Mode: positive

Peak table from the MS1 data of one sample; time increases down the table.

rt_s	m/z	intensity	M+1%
648	186.962	3.1e1	-
649	154.997	1.5e1	-
651	143.964	2.0e1	-
652	100.509	3.4e1	15
652	113.016	1.5e1	-
653	278.218	2.8e1	-
653	142.990	1.1e1	-
654	520.266	2.3e1	-
654	117.964	1.4e1	-
655	139.990	3.8e1	-
656	169.979	1.2e1	-
657	140.993	1.5e1	-
657	112.516	1.5e1	-
658	184.986	1.8e1	-
658	117.958	1.1e1	-
658	111.983	1.6e1	-
659	241.887	1.8e1	-
659	243.889	1.1e1	-
659	141.961	5.2e1	-
661	469.228	2.4e1	-
662	186.958	3.1e1	-
662	143.961	2.5e1	-
663	333.137	1.9e1	-
663	488.250	1.5e1	-
663	331.144	2.0e1	-
663	154.991	1.8e1	-
663	317.209	1.7e1	-
664	1093.306	1.3e1	-
665	184.989	2.3e1	-
665	112.959	1.3e1	-
665	117.959	1.3e1	-
665	559.182	1.1e1	-
666	1092.546	1.2e1	-
667	130.968	2.9e1	-
667	140.993	1.3e1	-
667	141.968	4.5e1	-
668	982.527	1.1e1	-
668	1092.800	1.1e1	-
669	337.270	2.6e1	-
669	111.986	1.5e1	-
669	317.211	1.2e1	-
669	113.966	4.8e1	-
669	500.281	1.3e1	-
670	1308.708	1.4e1	-
670	522.355	2.3e1	-
671	982.035	1.5e1	-
672	559.168	3.0e1	-
672	1015.038	2.3e1	-
672	581.289	1.2e1	-
672	982.287	1.1e1	-
672	117.964	1.1e1	-
672	1309.386	1.1e1	-
672	488.257	2.9e1	-
672	302.982	1.5e1	-
672	100.013	1.1e1	-
673	561.178	4.0e1	-
673	1009.487	2.8e1	-
673	140.997	1.6e1	-
673	469.233	4.4e1	-
674	469.240	4.2e1	-
674	241.889	1.8e1	-
674	156.987	1.2e1	-
674	1029.034	1.3e1	-
674	568.227	1.1e1	-
675	982.553	1.8e1	-
675	1015.544	1.5e1	-
675	1360.378	1.2e1	-
675	1015.302	2.9e1	-
675	1353.396	2.3e1	-
675	1357.752	2.0e1	-
675	1352.059	1.2e1	250
676	1014.545	3.3e1	88
676	500.273	2.3e1	-
676	481.298	1.1e1	-
676	141.961	4.0e1	-
676	1018.539	3.1e1	81
676	1358.394	2.3e1	44
676	1014.290	1.8e1	-
676	1018.278	1.6e1	-
677	497.311	2.0e1	-
677	1032.539	1.2e1	75
678	1014.796	4.3e1	-
678	1015.047	3.4e1	-
678	1028.279	1.6e1	79
678	1352.755	2.7e1	-
678	1358.063	2.4e1	-
678	1019.298	1.9e1	-
678	1358.733	1.8e1	-
678	111.983	1.7e1	-
678	1360.748	1.2e1	-
679	287.634	1.5e1	-
679	337.171	1.5e1	-
679	111.988	1.0e1	-
679	115.965	2.4e1	-
679	620.272	1.2e1	-
679	241.892	1.2e1	-
679	112.961	1.2e1	-
679	1032.757	1.1e1	-
680	110.018	3.3e1	-
680	182.981	2.5e1	-
680	240.099	2.0e1	-
680	278.622	1.1e1	-
680	139.988	3.6e1	-
681	141.960	3.8e1	-
681	101.071	1.3e1	-
681	117.964	1.2e1	-
682	635.200	5.6e1	-
682	601.268	5.3e1	-
683	561.271	5.4e1	-
683	596.311	2.4e1	-
683	184.987	2.3e1	-
683	633.197	4.7e1	33
683	529.253	2.3e1	-
684	480.293	1.7e1	-
684	112.519	1.2e1	-
684	497.316	5.7e1	-
684	354.277	4.3e1	-
684	469.242	3.2e1	-
684	128.950	2.4e1	-
684	568.228	2.1e1	-
684	636.215	1.9e1	-
684	113.016	1.9e1	-
684	241.885	1.4e1	-
684	182.976	1.3e1	-
685	532.347	3.5e1	-
685	560.388	1.4e1	-
685	261.221	5.0e1	-
685	489.255	1.5e1	-
685	145.956	1.4e1	-
685	117.960	1.2e1	-
686	542.318	2.3e1	-
686	482.324	2.8e1	-
686	452.250	2.4e1	-
688	113.965	4.7e1	-
688	100.013	1.1e1	-
689	111.982	1.2e1	-
691	110.020	2.3e1	-
691	532.355	2.1e1	-
691	261.225	2.1e1	-
691	145.955	1.5e1	-
692	141.963	4.3e1	-
692	110.018	3.0e1	-
692	117.957	1.9e1	-
692	559.163	1.6e1	-
692	534.211	1.2e1	-
692	229.051	1.2e1	-
693	143.962	2.2e1	-
693	560.187	1.6e1	-
693	370.163	1.1e1	-
693	561.187	2.2e1	-
694	113.017	1.7e1	-
694	111.520	2.7e1	-
694	128.952	2.2e1	-
694	528.238	2.1e1	-
694	597.312	2.0e1	-
695	542.321	4.6e1	-
695	287.633	2.2e1	-
695	469.134	1.4e1	-
695	489.262	2.8e1	-
695	560.169	1.5e1	-
696	619.277	2.2e1	-
696	338.279	1.2e1	-
696	111.519	2.4e1	-
696	471.146	1.7e1	-
696	154.992	1.6e1	-
696	101.074	1.3e1	-
698	279.233	3.6e1	-
699	569.236	1.9e1	26
699	101.067	1.4e1	-
699	405.267	1.1e1	-
699	243.887	1.1e1	-
699	579.281	5.8e1	-
699	497.306	2.7e1	-
699	568.239	2.3e1	-
699	580.294	2.0e1	-
699	423.281	1.4e1	-
700	532.351	4.5e1	43
700	261.225	5.6e1	-
700	337.270	4.3e1	-
700	601.260	1.7e1	-
701	115.969	2.6e1	-
701	165.988	1.1e1	-
702	111.522	2.5e1	-
702	583.421	1.4e1	-
702	633.196	1.2e1	-
702	1103.549	2.6e1	-
704	169.980	1.2e1	-
704	184.984	2.8e1	-
704	113.015	1.5e1	-
705	335.266	1.6e1	-
705	158.005	1.3e1	-
706	1114.552	1.7e1	53
706	1471.061	1.6e1	-
706	597.300	4.4e1	-
706	619.285	3.3e1	-
706	496.339	2.9e1	-
706	598.313	1.5e1	-
706	113.012	1.3e1	-
706	335.142	1.3e1	-
706	1120.530	1.1e1	-
707	338.284	2.6e1	-
707	332.342	1.2e1	-
707	650.216	1.1e1	-
707	1103.308	4.4e1	-
707	1115.063	2.3e1	-
707	1470.075	1.6e1	-
707	1470.778	1.2e1	-
707	100.011	1.1e1	-
707	1109.309	1.0e1	-
708	1104.055	4.4e1	-
708	1470.416	1.6e1	-
708	1117.044	1.6e1	-
708	117.963	1.5e1	-
708	1102.557	3.2e1	-
708	1469.738	1.3e1	-
709	1114.799	2.6e1	69
709	1117.286	1.6e1	-
709	165.988	1.3e1	-
709	1102.813	4.9e1	-
710	141.964	5.0e1	-
710	1103.556	4.7e1	47
710	111.520	3.0e1	-
710	1104.304	2.8e1	-
710	1111.061	1.1e1	-
710	1103.805	5.9e1	-
710	1114.559	2.2e1	106
710	1114.295	1.7e1	106
710	1116.027	1.6e1	-
710	1119.288	1.4e1	-
710	154.994	1.0e1	-
711	335.263	4.7e1	-
711	140.996	1.8e1	-
711	1110.066	1.4e1	-
712	101.070	1.2e1	-
712	141.985	1.9e1	-
712	455.208	1.5e1	-
712	583.406	1.1e1	-
713	454.293	2.2e1	-
713	145.959	1.7e1	-
714	158.963	5.4e1	-
714	184.985	2.6e1	-
715	496.348	4.9e1	-
715	497.336	1.9e1	-
716	143.959	2.5e1	-
717	182.966	2.0e1	-
717	137.967	1.4e1	-
718	489.262	3.7e1	-
719	261.220	2.1e1	-
719	415.232	2.0e1	-
719	101.508	1.1e1	-
719	144.989	1.1e1	-
720	455.219	3.3e1	-
720	336.260	2.8e1	-
720	471.247	2.2e1	-
721	433.234	4.3e1	43
721	415.218	2.0e1	-
722	140.997	2.7e1	-
722	158.005	1.1e1	-
723	165.991	1.3e1	-
723	143.963	2.8e1	-
723	401.284	2.1e1	-
723	117.960	1.0e1	-
724	158.963	5.3e1	-
724	440.359	1.1e1	-
724	145.954	1.5e1	-
724	677.378	1.4e1	-
724	356.153	1.1e1	-
725	380.332	1.8e1	-
725	115.965	2.9e1	-
726	142.990	1.4e1	-
726	130.969	1.6e1	-
727	141.000	2.2e1	-
727	401.291	3.6e1	-
727	357.268	3.4e1	-
727	145.959	1.2e1	-
728	165.987	1.4e1	-
729	186.954	2.5e1	-
730	436.276	2.1e1	-
731	415.228	1.4e1	-
732	143.961	3.4e1	-
733	156.992	1.0e1	-
733	518.317	2.8e1	-
734	184.986	4.3e1	-
734	297.143	1.3e1	-
734	480.307	1.9e1	-
734	128.953	1.9e1	-
734	101.071	1.8e1	-
735	112.518	2.6e1	-
735	223.991	1.3e1	-
735	100.012	1.3e1	-
735	186.952	1.7e1	-
737	335.253	2.9e1	-
737	579.290	2.2e1	55
737	241.882	1.9e1	-
738	141.963	4.6e1	-
738	154.970	1.2e1	-
738	145.956	1.4e1	-
739	184.989	2.9e1	-
739	140.995	2.7e1	-
739	113.963	2.8e1	-
741	241.886	1.4e1	-
741	415.220	1.2e1	-
741	141.960	3.2e1	-
743	496.344	1.1e1	-
744	140.997	2.1e1	-
744	243.886	2.1e1	-
744	128.955	1.6e1	-
745	184.989	3.9e1	-
745	117.962	1.6e1	-
746	186.972	3.1e1	-
747	143.963	3.8e1	-
747	141.984	2.8e1	-
747	145.954	1.4e1	-
747	158.965	4.4e1	-
747	130.973	1.5e1	-
748	115.968	2.9e1	-
750	335.255	3.4e1	-
750	101.070	1.6e1	-
750	335.260	3.5e1	-
750	143.965	3.4e1	-
750	141.961	3.4e1	-
750	112.516	2.3e1	13
750	111.980	1.8e1	-
753	186.990	2.0e1	-
754	100.011	1.3e1	-
755	165.991	1.8e1	-
755	142.989	1.4e1	-
755	140.997	2.2e1	-
756	523.367	3.4e1	-
756	115.965	2.6e1	-
758	165.989	1.4e1	-
759	301.147	3.8e1	-
759	158.964	3.6e1	-
759	149.027	3.2e1	-
760	115.968	2.6e1	-
760	243.890	2.1e1	-
760	112.517	2.8e1	-
761	137.969	2.1e1	-
762	154.976	1.7e1	-
762	110.019	3.4e1	-
763	143.965	3.9e1	-
764	546.316	1.9e1	-
764	101.072	1.4e1	-
764	473.352	1.3e1	-
764	142.989	1.1e1	-
765	245.880	1.3e1	-
766	128.956	1.3e1	-
766	165.993	1.4e1	-
767	165.988	1.7e1	-
767	335.261	1.6e1	-
768	184.987	4.6e1	-
768	143.961	4.4e1	-
768	128.952	1.5e1	-
769	241.887	2.1e1	-
769	588.366	2.0e1	-
769	622.370	1.2e1	-
770	140.953	1.0e1	-
771	111.980	1.5e1	-
771	101.070	1.4e1	-
772	156.996	1.2e1	-
772	113.015	2.9e1	-
773	338.276	1.7e1	-
774	141.962	3.0e1	-
775	178.993	1.2e1	-
775	335.261	2.1e1	-
775	142.990	1.6e1	-
776	241.884	1.8e1	-
776	130.967	1.1e1	-
776	223.993	1.6e1	-
778	531.265	2.8e1	-
778	165.993	1.5e1	-
778	125.967	1.2e1	-
779	895.511	2.9e1	-
779	141.987	2.5e1	-
779	101.068	1.4e1	-
779	117.962	1.2e1	-
780	115.966	3.8e1	-
780	491.269	2.1e1	-
780	145.955	1.8e1	-
780	154.966	1.6e1	-
781	509.286	3.4e1	-
781	659.370	1.4e1	-
782	100.012	1.7e1	-
782	101.072	1.4e1	-
782	466.213	1.3e1	-
783	509.297	3.7e1	-
783	588.358	1.6e1	-
783	137.968	1.5e1	-
783	154.972	1.3e1	-
783	140.994	2.8e1	-
783	128.954	1.3e1	-
784	531.406	5.1e1	47
784	895.505	4.9e1	-
784	549.418	2.5e1	-
784	149.021	1.2e1	-
784	873.528	2.8e1	-
784	465.715	1.5e1	-
784	284.908	1.1e1	-
785	465.220	2.5e1	-
785	186.976	2.6e1	-
